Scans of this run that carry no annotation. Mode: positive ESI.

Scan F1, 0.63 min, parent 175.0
49.6[21];59.1[19];63.9[18];81.5[18];104.2[17];107.0[17];107.0[17];120.5[20];122.9[22];131.0[26];131.5[22];134.0[22];135.5[19];139.0[38];140.0[18];140.9[18];143.0[22];152.9[17];157.0[44];159.0[37];175.0[100];175.2[17]

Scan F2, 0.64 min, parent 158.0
89.0[44];98.0[95];100.9[31];102.8[31];105.9[30];107.0[79];109.5[40];112.0[45];114.0[30];116.0[70];116.5[31];120.9[38];125.0[100];127.0[78];127.0[32];134.0[73];134.5[31];134.9[32];136.0[34];143.0[87];144.0[44];148.9[31]

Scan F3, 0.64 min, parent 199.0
50.8[22];94.1[24];98.2[22];116.9[29];121.0[22];122.9[24];138.9[48];139.0[24];140.0[22];141.0[42];143.9[31];157.0[100];158.0[44];159.0[69];167.0[27];168.9[22];174.7[23];175.0[64];176.0[24];176.5[25];177.0[25];195.0[22]

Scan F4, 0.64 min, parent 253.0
54.8[15];72.2[13];104.4[15];124.0[13];137.0[19];152.2[13];158.9[13];173.5[14];178.9[13];180.9[26];192.4[13];198.9[86];213.9[13];216.9[60];217.1[12];225.8[13];234.9[100];236.0[27];236.9[20];237.0[20];245.1[12];253.0[50]

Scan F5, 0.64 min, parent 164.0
45.1[41];48.8[50];89.0[59];90.0[59];91.0[43];98.0[54];103.0[45];107.0[67];116.5[37];119.4[24];120.9[41];121.2[12];125.0[100];132.9[48];134.0[49];134.9[41];143.0[51];143.2[22];143.5[43];146.0[55];148.9[53];153.0[36]

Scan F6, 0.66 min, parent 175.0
77.5[21];107.0[21];116.0[24];116.9[19];120.9[25];121.5[25];125.0[18];126.0[18];127.0[21];130.1[17];134.0[23];134.5[26];139.0[90];139.0[20];141.0[42];143.0[22];146.1[18];157.0[40];157.5[23];158.0[38];159.0[21];175.0[100]

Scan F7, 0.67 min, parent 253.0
53.1[14];115.9[13];116.6[14];158.9[13];183.9[19];184.9[14];185.0[13];194.9[12];198.9[84];199.9[16];201.9[14];208.9[22];216.9[100];217.9[13];218.9[19];220.8[13];230.9[16];234.9[82];236.9[17];240.4[14];253.0[18];253.0[12]

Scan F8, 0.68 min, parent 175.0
48.4[32];64.2[36];98.0[34];105.1[36];108.5[36];116.9[34];117.4[37];118.9[34];120.9[36];123.0[47];125.0[33];134.0[62];134.9[45];135.0[32];139.0[49];140.0[35];141.0[34];143.5[34];155.0[39];157.0[72];159.0[36];175.0[100]

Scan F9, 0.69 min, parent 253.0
54.6[15];80.4[14];93.0[13];106.7[14];110.0[14];129.0[15];134.9[13];144.0[14];155.0[13];167.9[14];176.9[13];180.9[48];183.9[25];198.9[65];199.9[21];204.9[13];216.9[53];217.4[13];229.9[14];235.0[100];252.9[19];253.0[13]

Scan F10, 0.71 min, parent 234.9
52.3[22];66.6[21];77.0[31];107.0[22];125.9[25];134.9[25];166.6[20];167.9[26];168.9[22];170.9[23];174.9[24];177.0[26];180.1[26];182.9[53];196.9[28];198.9[100];200.9[43];210.9[22];214.9[23];216.8[27];220.0[23];235.0[81]

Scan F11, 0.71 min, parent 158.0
80.2[45];89.0[44];93.4[43];105.1[35];107.0[100];107.5[39];116.0[33];116.5[21];116.9[32];121.1[50];125.0[40];125.0[60];126.0[46];134.0[97];134.5[43];134.9[97];135.0[83];138.9[33];141.1[29];142.6[18];143.0[43];153.0[34]

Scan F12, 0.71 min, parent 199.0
65.7[28];66.2[36];88.1[36];97.9[34];117.0[46];121.0[35];123.0[43];130.0[31];131.0[35];135.0[32];139.0[100];139.0[30];139.9[36];140.9[46];147.0[27];157.0[41];158.0[29];159.0[63];170.9[28];175.0[99];176.0[31];177.0[40]

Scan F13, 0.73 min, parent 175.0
74.1[29];85.3[27];98.0[28];98.0[33];109.1[28];121.0[42];125.0[31];133.9[29];134.0[30];134.5[32];134.9[62];135.0[27];136.9[47];139.0[100];141.0[89];143.0[32];153.0[36];156.9[28];157.0[47];158.0[29];159.0[57];175.0[71]

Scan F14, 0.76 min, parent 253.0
53.5[20];60.0[19];63.6[21];134.9[22];136.9[27];149.9[21];160.9[20];167.9[25];168.9[20];173.0[22];175.0[21];180.9[45];183.9[22];190.4[20];198.9[53];200.9[22];208.9[41];216.9[71];234.9[100];248.9[25];249.4[21];252.9[31]

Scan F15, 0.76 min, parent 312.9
54.6[24];69.5[24];119.0[26];158.0[25];160.0[28];176.0[26];218.9[21];233.0[24];235.0[33];257.0[25];258.9[26];259.9[29];262.9[24];276.9[100];276.9[21];293.4[24];294.9[50];295.9[26];296.9[38];300.4[22];308.9[30];312.9[26]

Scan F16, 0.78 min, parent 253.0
81.2[21];110.2[19];121.0[22];124.0[19];128.4[22];129.0[19];156.9[19];165.0[19];175.0[18];177.9[20];178.0[20];180.9[27];198.9[82];199.9[20];207.9[22];216.9[79];234.9[100];235.0[20];235.9[18];237.0[21];253.0[19];253.0[22]

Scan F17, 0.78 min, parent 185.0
98.0[31];98.5[30];107.0[31];110.3[34];116.0[70];116.5[51];116.9[33];125.0[84];125.5[40];132.9[32];134.0[100];134.5[33];134.9[38];143.0[86];143.5[38];145.0[37];146.0[42];148.9[41];151.0[33];157.0[46];164.0[32];175.0[52]

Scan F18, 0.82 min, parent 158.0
49.1[26];75.0[18];88.9[28];89.5[27];98.0[27];98.0[21];107.0[24];112.0[20];116.0[96];116.9[32];118.0[24];120.9[18];125.0[28];125.5[28];127.9[24];134.0[100];134.9[21];143.0[22];143.5[33];144.0[33];148.9[27];153.0[29]

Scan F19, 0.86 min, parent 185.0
54.0[32];88.2[38];100.0[30];107.0[100];107.5[30];108.0[28];112.0[26];113.4[29];116.0[68];118.0[38];125.0[60];125.5[57];127.9[26];132.0[27];133.0[38];134.0[31];134.9[27];136.0[27];143.0[88];153.0[27];173.0[38];175.0[45]

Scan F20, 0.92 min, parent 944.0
133.0[5];399.7[33];478.7[35];612.3[32];698.8[38];702.7[16];723.2[32];733.8[31];752.3[49];764.6[39];923.0[16];944.0[100];944.1[38]

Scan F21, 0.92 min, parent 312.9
54.2[29];135.7[34];155.5[32];183.1[31];188.0[33];188.2[36];194.9[34];202.0[39];223.5[35];232.9[36];258.9[51];259.9[47];261.4[40];267.0[29];273.9[34];276.9[100];281.9[37];286.9[34];292.4[34];294.9[71];295.9[49];312.9[47]

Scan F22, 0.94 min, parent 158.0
84.3[16];89.0[41];90.0[26];98.0[93];98.5[40];103.5[37];107.0[100];108.0[33];116.9[36];118.9[29];120.9[42];125.0[44];126.9[11];134.0[66];134.9[26];135.0[29];135.5[47];139.0[28];143.0[48];150.0[39];153.0[30]

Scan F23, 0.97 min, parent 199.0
53.2[23];54.0[22];81.8[27];83.7[25];99.8[33];100.5[31];103.3[27];107.0[25];121.0[44];123.0[24];125.7[23];134.9[52];138.9[100];139.9[45];141.0[61];151.0[32];157.0[94];159.0[23];159.0[24];175.0[27];177.0[33];193.0[32]

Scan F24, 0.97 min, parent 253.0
48.3[17];77.0[15];102.0[15];133.7[18];158.9[17];176.0[17];182.9[15];183.3[16];193.9[15];194.9[20];195.0[15];196.9[15];198.9[49];199.9[17];202.9[18];208.9[26];216.9[94];217.0[18];233.0[17];235.0[100];236.9[17];253.0[51]

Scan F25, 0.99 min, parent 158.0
54.0[27];71.9[20];89.0[25];89.4[19];91.0[21];93.8[25];97.3[19];98.0[21];107.5[19];108.0[21];114.2[22];116.9[31];120.9[19];121.0[30];125.0[100];126.0[21];134.0[44];134.5[20];134.9[56];143.0[71];143.5[25];145.1[20]

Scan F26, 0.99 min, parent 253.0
70.2[18];77.2[18];98.0[17];129.0[17];139.0[18];167.9[17];168.4[21];168.9[24];173.9[23];180.9[60];185.9[21];194.9[17];198.9[46];201.9[17];202.0[19];212.9[17];216.9[81];218.9[27];220.9[20];234.9[100];235.0[20];238.9[17]

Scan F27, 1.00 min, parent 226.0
51.8[62];67.9[34];77.5[60];95.0[34];102.0[47];105.0[52];105.1[60];118.9[47];120.9[46];121.6[42];123.0[41];127.0[36];139.0[55];157.0[100];171.0[48];175.0[38];180.1[41];185.0[32];188.1[41];194.0[42];203.9[63];216.2[29]

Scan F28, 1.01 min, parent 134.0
106.9[34];107.0[13];116.0[44];125.0[51];134.0[100]

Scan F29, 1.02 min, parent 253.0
65.3[18];70.9[21];117.0[18];146.1[24];153.0[19];158.9[22];170.9[21];175.4[18];176.0[19];180.9[27];198.9[100];200.9[18];201.9[19];208.9[18];210.0[19];216.9[46];217.9[34];224.9[21];232.9[18];235.0[60];235.9[19];253.0[43]

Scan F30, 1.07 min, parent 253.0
45.5[11];54.4[11];67.0[10];81.5[11];112.9[11];160.9[12];166.9[10];176.5[10];177.4[12];180.9[9];182.9[12];198.9[100];199.9[10];200.9[13];204.9[10];205.9[10];216.9[37];218.9[12];231.2[11];234.9[44];236.0[16];253.0[30]

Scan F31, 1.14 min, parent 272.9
59.4[50];60.2[62];62.2[36];130.0[36];134.9[46];164.9[79];173.1[58];188.4[44];190.9[32];191.9[42];198.9[100];213.9[36];216.9[34];221.9[79];228.0[36];232.9[44];235.0[50];242.9[37];251.9[57];254.9[60];273.2[50];273.2[30]

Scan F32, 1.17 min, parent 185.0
70.2[20];98.0[19];107.0[100];107.5[19];107.5[28];114.0[20];116.0[27];117.0[19];121.9[18];122.9[24];125.0[25];125.1[25];134.0[43];134.9[26];136.9[23];139.0[19];143.0[19];143.0[30];144.0[24];153.0[34];164.0[25];173.0[24]

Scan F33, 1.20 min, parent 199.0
62.3[22];98.0[17];100.9[16];114.0[18];116.9[27];118.8[16];121.0[20];134.9[29];139.0[39];141.0[18];146.5[18];151.0[16];157.0[100];157.0[19];159.0[26];159.0[17];161.4[17];165.0[20];175.0[72];176.0[15];177.0[16];193.0[17]

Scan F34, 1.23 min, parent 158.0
57.5[15];62.8[30];89.0[26];89.0[24];90.7[7];107.0[55];116.0[32];116.9[43];120.9[29];125.0[33];126.0[22];127.9[5];131.9[23];134.0[100];134.9[51];138.9[26];153.0[27];153.9[18]

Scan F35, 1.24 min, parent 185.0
55.5[36];74.5[34];89.0[55];89.0[42];91.0[41];98.0[65];99.0[40];107.0[81];108.0[46];115.9[36];116.0[85];125.0[100];132.0[33];134.0[62];135.0[36];136.0[36];140.0[31];143.0[51];157.0[31];164.0[38];175.0[34];175.0[34]

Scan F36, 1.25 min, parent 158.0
88.2[25];89.0[62];91.0[34];98.0[41];98.5[30];99.0[26];107.0[36];115.0[32];116.0[24];116.9[22];118.0[28];125.0[100];134.0[55];134.1[21];134.5[45];134.9[21];136.0[38];136.9[32];138.9[42];141.0[27];143.0[36];144.0[33]

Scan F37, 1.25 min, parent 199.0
75.9[33];82.7[29];85.3[38];107.0[52];110.5[24];116.9[27];119.2[28];120.9[28];121.0[27];123.0[26];139.0[69];139.0[31];139.9[26];141.0[58];153.0[48];157.0[34];158.0[28];159.0[31];162.0[34];175.0[100];177.0[33];193.0[26]

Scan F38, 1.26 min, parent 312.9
52.3[38];57.8[44];112.9[34];182.6[36];183.8[35];198.9[40];209.9[38];238.9[37];240.9[46];243.4[34];248.1[34];248.5[35];254.9[36];258.9[66];260.9[35];271.9[35];276.9[100];277.9[40];294.9[99];295.0[35];302.9[37];312.9[37]

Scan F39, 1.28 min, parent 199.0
64.6[26];72.8[24];86.9[25];92.0[24];92.9[24];96.9[26];107.6[21];120.8[22];120.9[24];121.0[49];134.9[25];139.0[45];140.0[21];141.0[59];144.0[24];151.0[21];157.0[95];157.0[43];175.0[100];176.0[50];177.0[46];193.0[24]

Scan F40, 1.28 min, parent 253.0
119.6[18];124.9[21];134.9[18];137.8[22];167.9[27];171.0[18];177.4[20];180.9[26];181.5[19];182.9[20];185.9[24];195.9[18];196.9[20];198.9[85];211.9[18];215.4[20];216.9[86];226.2[21];230.9[20];234.9[100];236.0[20];236.9[31]

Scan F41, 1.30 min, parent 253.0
114.3[16];121.1[18];128.1[18];130.9[16];156.0[18];164.8[19];164.9[18];180.9[34];183.9[16];186.9[16];196.4[18];198.9[100];201.4[16];208.4[21];208.9[32];214.2[16];216.9[34];234.9[88];235.9[35];236.9[19];240.4[20];253.0[16]

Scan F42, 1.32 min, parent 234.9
147.2[32];150.1[32];162.0[33];162.9[31];166.9[32];168.5[28];171.0[48];174.9[30];175.0[31];180.9[34];186.9[27];191.9[32];193.0[29];198.9[67];208.9[36];216.9[66];217.0[62];218.9[42];230.9[29];231.9[30];233.0[27];234.9[100]

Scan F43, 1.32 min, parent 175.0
64.2[23];64.7[16];67.6[17];88.9[19];103.2[18];107.0[20];116.0[18];116.9[14];117.9[23];120.0[20];120.9[28];122.9[31];134.0[34];134.5[25];134.9[23];136.7[15];139.0[34];140.0[21];140.9[19];157.0[51];159.0[34];175.0[100]

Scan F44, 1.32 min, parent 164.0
88.5[46];98.0[16];99.6[13];107.0[83];108.0[44];112.0[41];116.0[43];117.0[37];120.1[33];125.0[46];127.9[56];134.0[100];134.9[44];135.0[50];135.9[38];136.9[13];138.9[47];143.0[61];153.0[32];154.0[10];156.9[34];164.0[45]

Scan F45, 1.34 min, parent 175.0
53.5[22];55.8[21];84.9[18];89.0[18];107.5[23];114.0[28];116.0[24];116.5[18];116.9[18];122.9[28];134.0[23];134.9[21];139.0[45];141.0[18];143.0[22];144.0[20];149.8[19];157.0[100];159.0[24];164.0[18];171.0[20];175.0[64]

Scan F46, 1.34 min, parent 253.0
50.9[16];72.4[19];95.2[18];158.9[18];167.9[27];170.3[17];179.0[21];180.9[39];198.7[19];198.9[66];199.9[21];208.9[24];210.4[17];216.9[43];217.9[24];234.0[34];234.8[20];235.0[100];235.9[18];236.0[19];236.9[18];253.0[26]

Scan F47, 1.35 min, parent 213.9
89.0[45];98.0[90];99.0[33];116.0[50];116.9[72];117.0[44];121.9[36];125.0[85];125.5[39];134.0[100];139.0[36];143.0[49];143.5[90];145.0[42];146.0[42];147.9[37];151.0[34];155.0[37];159.0[39];175.0[56];178.9[38];193.9[42]

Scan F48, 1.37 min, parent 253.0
50.1[16];73.4[16];105.9[20];148.5[18];150.0[18];167.1[16];168.9[23];178.9[18];180.9[50];184.9[17];198.9[90];199.4[16];200.9[25];208.9[32];212.9[16];216.9[28];217.9[16];230.4[19];231.4[20];235.0[100];235.9[43];236.9[21]

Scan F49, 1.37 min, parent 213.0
89.0[28];100.0[30];107.0[28];108.0[41];109.0[35];116.0[37];125.0[100];126.0[34];133.8[38];134.0[67];134.5[34];135.0[31];139.0[34];143.0[56];143.5[32];157.0[31];160.9[33];169.0[31];171.0[30];175.0[49];191.9[33];208.9[31]

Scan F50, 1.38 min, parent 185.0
70.5[22];73.6[15];89.0[15];95.0[22];98.0[42];98.0[16];106.6[17];107.0[22];107.5[16];116.0[34];116.1[15];116.5[17];116.9[29];125.0[48];125.5[18];134.0[100];137.4[22];143.0[17];144.0[17];153.0[16];164.0[16];173.0[17]

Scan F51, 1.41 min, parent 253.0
49.6[16];75.2[17];116.1[17];123.6[16];126.3[18];140.9[19];157.0[16];167.9[16];173.0[17];173.9[17];174.0[17];176.9[26];198.9[63];200.9[20];204.0[17];208.9[25];216.9[100];230.9[17];234.9[78];235.9[25];237.0[30];253.0[22]

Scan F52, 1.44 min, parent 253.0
48.6[15];88.4[16];141.5[18];151.5[15];166.3[16];173.0[20];173.5[18];176.9[15];180.9[23];198.9[100];201.9[15];208.9[25];211.7[15];216.9[25];220.9[18];223.6[18];232.9[18];234.9[71];236.0[15];239.9[17];242.9[17];253.0[27]

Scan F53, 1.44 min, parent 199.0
45.0[26];70.2[25];70.8[26];84.3[25];116.9[30];117.9[24];120.9[46];122.9[30];134.2[23];136.9[26];137.1[27];139.0[60];139.0[23];141.0[27];157.0[100];159.0[30];162.0[43];166.6[30];175.0[61];177.0[33];181.0[27];189.0[30]

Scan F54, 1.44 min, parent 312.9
127.4[24];156.9[23];190.7[23];207.0[26];213.9[24];223.9[38];224.9[26];225.3[33];227.9[28];242.9[30];258.9[39];259.9[23];268.9[23];274.9[37];276.9[47];286.9[49];287.9[23];290.9[24];294.9[100];296.9[23];311.2[24];312.9[39]

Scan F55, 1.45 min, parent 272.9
140.1[48];140.9[47];153.9[44];156.9[40];158.9[47];185.9[47];194.9[35];197.9[44];198.9[36];199.0[66];209.9[38];212.9[49];216.0[52];216.9[30];221.9[42];229.9[35];233.0[43];234.9[100];236.9[41];238.9[35];243.9[49];247.7[41]

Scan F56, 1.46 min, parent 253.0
50.0[19];100.0[18];118.5[20];132.9[18];145.9[23];157.0[22];174.5[19];178.9[19];180.9[20];182.4[19];186.7[23];189.0[19];198.9[97];200.9[21];208.9[30];209.0[19];216.9[69];217.0[22];217.9[19];219.9[19];234.9[100];236.9[20]

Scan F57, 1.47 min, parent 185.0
98.0[49];105.0[29];107.0[48];107.5[34];113.0[31];116.0[28];117.0[34];118.0[30];120.6[31];122.9[37];125.0[100];129.0[30];133.5[33];134.0[87];135.0[44];143.0[39];144.5[38];147.0[49];157.0[34];164.0[40];173.0[32];175.0[47]

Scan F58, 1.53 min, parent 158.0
67.2[16];89.0[30];98.0[25];103.8[32];107.0[35];116.9[43];120.9[19];125.0[100];126.9[20];134.0[61];134.0[35];134.5[27];134.6[9];135.0[14];135.1[4];136.0[34];137.0[25];138.0[35];138.9[26];143.0[36];143.3[14];153.0[39]

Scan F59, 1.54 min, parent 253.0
55.1[17];86.3[19];110.9[18];139.0[17];139.2[17];157.0[20];167.2[18];177.0[17];189.5[20];198.9[65];203.9[24];214.9[18];216.9[72];218.9[16];218.9[27];230.9[16];230.9[16];234.4[19];234.9[100];235.9[22];237.0[17];253.0[40]

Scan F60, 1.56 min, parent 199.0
46.3[36];48.6[37];99.0[86];103.0[32];121.9[31];123.0[43];139.0[91];141.0[38];146.6[37];157.0[50];158.0[35];158.0[40];159.0[100];159.0[44];175.0[75];176.0[50];176.0[31];176.9[47];177.0[63];181.4[33];193.0[31];195.0[44]

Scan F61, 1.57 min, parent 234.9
59.0[30];116.9[31];125.9[43];132.5[46];162.7[38];167.5[36];169.0[35];180.9[46];186.9[35];188.1[28];191.9[43];199.0[37];199.9[70];200.9[39];208.9[69];209.9[30];216.9[37];217.0[40];217.9[31];218.9[38];228.0[36];234.9[100]

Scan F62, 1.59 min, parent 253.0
92.9[18];133.9[14];158.9[17];162.1[15];173.0[19];186.1[17];191.9[16];192.4[16];193.9[17];196.7[15];198.9[56];199.9[17];208.9[34];216.9[43];217.8[18];217.9[14];218.9[16];221.5[16];234.9[100];236.0[28];236.0[16];253.0[17]

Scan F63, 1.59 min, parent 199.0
54.9[26];83.4[24];90.8[20];92.6[19];106.8[18];118.0[30];121.0[37];122.9[49];128.2[22];139.0[79];139.9[19];140.9[22];149.0[20];153.0[33];157.0[98];158.0[24];158.0[26];159.0[21];165.4[28];172.0[21];175.0[100];180.9[23]

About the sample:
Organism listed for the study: Actinomyces
Instrument: maXis
Study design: Fractions of extracts from 39 marine-derived actinomycete bacterial strains were analysed by LC-MS for natural product discovery. Solvent blanks are interspersed between samples. No experimental comparison is designed.
Title: ICBG Stuffs Upload
Accession: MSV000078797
